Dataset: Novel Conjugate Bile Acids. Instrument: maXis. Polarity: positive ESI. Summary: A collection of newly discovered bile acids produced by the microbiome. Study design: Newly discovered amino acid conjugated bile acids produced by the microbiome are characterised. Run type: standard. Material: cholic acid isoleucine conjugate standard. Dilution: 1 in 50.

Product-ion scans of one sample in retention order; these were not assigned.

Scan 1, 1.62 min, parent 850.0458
over 50%: [808.009]
15 to 50%: [808.994]
up to 15%: [542.974 810.024]

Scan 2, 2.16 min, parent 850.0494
over 50%: [808.000]
15 to 50%: [808.999]
up to 15%: [507.922 521.883 850.058]

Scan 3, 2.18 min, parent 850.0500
over 50%: [808.003]
15 to 50%: [808.992]
up to 15%: [115.041 205.078 807.886 850.046]

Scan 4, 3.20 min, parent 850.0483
over 50%: [808.005]
up to 15%: [211.098 266.009 301.079 344.129 357.178 604.883 809.012 810.015 817.158 850.052]

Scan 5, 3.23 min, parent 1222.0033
over 50%: [301.072]
up to 15%: [293.181 302.073 303.070]

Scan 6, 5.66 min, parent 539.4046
over 50%: [337.256 468.347]
15 to 50%: [132.101 214.144 319.242 469.346]
up to 15%: [86.096 199.148 209.133 213.162 227.140 227.183 338.255 486.361]

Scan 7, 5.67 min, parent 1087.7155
over 50%: [566.340]
15 to 50%: [567.347 1087.709]
up to 15%: [250.097 296.198 329.226 486.356 561.319 562.335 563.339 568.351 637.258 684.305 1083.671]

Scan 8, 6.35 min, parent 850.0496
over 50%: [807.996]
15 to 50%: [808.996]
up to 15%: [120.060 215.105 267.116 361.178 384.210 418.963 423.076 459.171 677.014 809.971 810.017 847.445]

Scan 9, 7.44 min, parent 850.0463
over 50%: [808.005]
up to 15%: [109.070 123.043 153.052 383.272 384.947 423.208 439.261 442.136 473.318 551.326 573.637 754.559 809.007]

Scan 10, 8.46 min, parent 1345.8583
over 50%: [366.142]
15 to 50%: [367.142]
up to 15%: [204.079 237.117 368.145 725.385]

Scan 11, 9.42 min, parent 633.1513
over 50%: [633.153]
15 to 50%: [356.075 357.064]
up to 15%: [123.040 167.060 224.066 225.039 255.120 269.001 285.009 287.011 355.070 360.030 361.025]

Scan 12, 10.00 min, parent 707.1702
over 50%: [707.167]
15 to 50%: [184.073 223.065 355.071 356.068 357.071 361.027]
up to 15%: [123.042 301.057 358.073 359.028 371.097 373.094 433.086]
